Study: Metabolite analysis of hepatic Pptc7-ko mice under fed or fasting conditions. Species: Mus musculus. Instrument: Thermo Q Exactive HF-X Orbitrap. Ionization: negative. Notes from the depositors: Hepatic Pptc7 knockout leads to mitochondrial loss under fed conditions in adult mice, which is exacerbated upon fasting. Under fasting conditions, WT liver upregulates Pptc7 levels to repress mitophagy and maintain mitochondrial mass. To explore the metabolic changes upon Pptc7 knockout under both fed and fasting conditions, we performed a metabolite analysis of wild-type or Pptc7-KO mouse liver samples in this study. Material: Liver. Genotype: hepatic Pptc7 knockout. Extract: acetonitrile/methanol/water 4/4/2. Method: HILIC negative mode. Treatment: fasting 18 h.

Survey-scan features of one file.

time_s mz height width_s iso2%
689 172.8099 8.7e5 6 -
689 140.9075 8.0e5 11 -
689 414.9768 7.9e5 3 -
689 334.8963 7.2e5 12 -
689 414.8751 6.8e5 6 -
690 210.9310 3.9e6 14 -
690 234.9210 2.8e6 15 -
690 371.8678 2.0e6 6 -
690 293.8907 1.9e6 14 -
690 312.8985 1.6e6 13 -
690 372.8648 1.2e6 12 -
690 252.9870 7.8e5 3 -
690 203.0666 7.7e5 7 -
690 652.2111 7.2e5 3 -
690 325.6013 6.5e5 3 -
690 291.4737 5.6e5 2 -
691 91.0291 1.1e6 12 -
691 391.9079 3.0e6 5 15
691 288.9086 1.2e6 6 -
691 469.8850 6.4e5 4 -
692 174.9537 4.0e6 17 -
692 286.9116 2.7e6 6 -
692 430.8350 2.2e6 6 26
692 294.8877 1.2e6 14 -
692 508.8122 1.1e6 5 -
692 307.1144 1.1e6 5 -
692 174.9608 8.8e5 15 -
692 412.8243 8.7e5 6 -
692 254.9606 7.6e5 14 -
692 352.8571 5.8e5 6 -
692 550.7688 5.7e5 4 31
692 156.0004 4.5e6 73 -
692 292.9456 4.2e6 17 -
692 233.9237 4.0e6 17 -
692 311.9013 2.3e6 15 -
692 142.0193 2.1e6 20 -
692 275.0882 2.0e6 3 -
692 318.5112 1.0e6 4 -
692 411.1280 7.1e5 4 -
692 293.9449 6.9e5 15 -
692 76.9689 6.8e5 7 -
693 261.0724 3.1e6 3 -
693 276.9312 6.3e5 18 -
694 88.9869 5.5e6 3 -
694 290.0991 4.5e6 4 -
694 195.0502 3.5e6 4 -
694 248.9833 3.4e6 3 -
694 195.9051 3.3e6 3 -
694 546.0750 2.7e6 4 -
694 378.0258 1.7e6 2 -
694 444.9872 1.6e6 3 -
694 198.9574 1.5e6 3 -
694 365.9825 1.3e6 3 -
694 477.9988 1.3e6 3 -
694 236.9872 1.2e6 2 -
694 192.9107 1.2e6 3 -
694 129.0183 1.1e6 13 -
694 157.0049 1.1e6 41 -
694 212.9619 1.1e6 2 -
694 205.0347 9.9e5 15 -
694 442.0589 8.8e5 3 -
694 205.0710 5.5e5 4 -
694 310.9560 5.5e5 15 -
694 232.9518 3.7e6 2 -
694 518.0049 3.5e6 3 -
694 111.0077 2.6e6 13 -
694 226.9413 2.4e6 2 -
694 156.9354 2.3e6 12 -
694 547.0557 2.3e6 2 -
694 422.0169 2.1e6 3 -
694 298.0329 2.1e6 2 -
694 165.0396 1.9e6 12 -
694 322.9294 1.8e6 3 -
694 184.9848 1.7e6 12 -
694 232.0100 1.6e6 4 -
694 209.0296 1.6e6 12 -
694 565.0680 1.5e6 2 -
694 461.9738 1.2e6 4 -
694 274.1294 1.2e6 5 -
694 556.0623 1.1e6 2 -
694 361.6048 1.0e6 4 -
694 539.9535 9.5e5 4 -
694 573.0860 9.3e5 2 -
694 310.9292 8.8e5 2 -
694 478.0864 8.4e5 2 -
694 148.9635 8.4e5 2 -
694 685.1023 7.0e5 3 -
694 404.0470 7.0e5 3 -
694 595.9822 6.6e5 3 -
694 269.9951 6.1e5 2 -
694 574.0714 5.9e5 3 -
694 401.0056 5.8e5 3 -
694 116.9819 5.8e5 3 -
694 136.9635 5.6e5 4 -
695 384.0323 3.1e6 4 -
695 192.0172 9.3e5 4 -
695 356.3867 6.1e5 3 -
695 252.4905 6.0e5 6 -
695 420.0211 1.9e6 4 -
695 367.9714 1.0e6 2 -
695 308.0050 9.4e5 3 -
695 725.1085 8.8e5 4 -
695 261.0378 8.4e5 4 -
695 482.9609 6.3e5 5 -
696 460.0275 3.8e6 3 -
696 519.9937 2.3e6 4 -
696 482.0094 1.5e6 3 -
696 428.1310 7.9e5 4 -
697 273.0015 2.5e6 4 -
697 112.0505 2.1e6 26 -
697 80.9622 8.7e5 6 -
697 256.9096 8.1e5 9 -
697 402.9944 6.5e5 11 -
697 268.9830 5.8e5 8 -
697 236.9022 4.6e6 9 -
697 292.9231 2.9e6 3 -
697 334.8795 2.6e6 5 -
697 257.1138 2.0e6 4 -
697 314.9043 1.8e6 4 -
697 373.1012 1.3e6 3 -
697 158.9244 1.2e6 4 -
697 198.9171 1.1e6 5 -
697 255.9124 1.0e6 9 -
697 514.7786 9.5e5 7 -
697 454.8121 8.9e5 6 -
697 197.8942 8.8e5 10 -
697 297.1063 8.3e5 4 -
697 679.1930 7.1e5 5 -
697 336.8866 6.3e5 3 -
697 436.8021 5.8e5 5 -
698 394.8448 1.9e6 6 -
698 336.0157 1.1e6 4 -
698 296.8689 3.5e6 9 -
698 332.8891 1.4e6 9 -
698 78.9706 7.8e5 7 -
698 590.7678 5.5e5 9 -
699 434.8129 5.3e6 9 -
699 392.8564 4.1e6 9 -
699 512.7902 1.7e6 9 -
699 470.8336 1.2e6 9 -
699 410.8664 9.5e5 8 -
699 494.7801 7.2e5 8 -
699 530.8008 6.7e5 7 -
699 474.0309 6.5e5 5 -
699 358.7576 6.0e5 5 -
699 430.0600 5.7e5 6 -
699 360.7570 5.5e5 6 -
699 96.9862 1.4e6 4 -
699 316.8756 1.4e6 9 -
699 152.0013 1.3e6 11 -
699 452.0490 1.2e6 4 -
699 272.9236 1.1e6 10 -
699 91.0290 1.0e6 8 -
699 361.7570 8.9e5 7 -
699 303.1305 8.6e5 5 -
699 436.0754 7.3e5 4 -
699 359.7562 6.1e5 9 -
700 146.0449 1.0e6 12 -
700 275.8717 8.5e5 7 -
700 168.0422 6.2e5 4 -
701 319.0907 2.9e6 4 -
701 315.8788 2.0e6 9 -
701 299.1010 1.2e6 4 -
701 398.1192 9.0e5 4 -
701 579.0267 8.0e5 9 -
701 345.0571 7.5e5 3 -
701 611.1746 6.4e5 3 -
701 274.8720 5.5e6 7 -
701 115.0026 2.5e6 3 -
701 510.0265 2.0e6 4 -
701 166.0170 2.0e6 12 -
701 402.0105 7.8e5 5 -
701 152.9949 7.8e5 5 -
701 262.0387 5.8e5 7 -
702 781.2536 2.0e6 3 -
702 352.8490 1.9e6 7 16
702 390.1231 1.7e6 3 -
702 652.1035 1.5e6 6 -
702 261.1087 1.1e6 5 -
702 338.8864 9.1e5 5 -
702 372.0133 6.0e5 3 -
702 176.9500 2.4e6 12 -
702 248.9833 1.4e6 6 -
702 452.8233 1.3e6 9 -
702 135.0288 1.3e6 13 -
702 295.8793 9.5e5 7 -
702 276.8948 6.2e5 10 -
703 236.9100 3.7e6 7 -
703 203.0666 1.6e6 4 -
703 486.6707 8.6e5 3 -
703 275.0172 7.9e5 6 -
703 436.8111 6.3e5 6 -
703 236.9873 5.8e5 6 -
703 313.8902 5.1e6 5 -
703 426.8889 4.9e6 5 16
703 88.9869 3.2e6 7 -
703 195.9050 3.0e6 7 -
703 486.8558 2.9e6 4 19
703 270.9345 2.6e6 5 -
703 314.8879 2.3e6 3 -
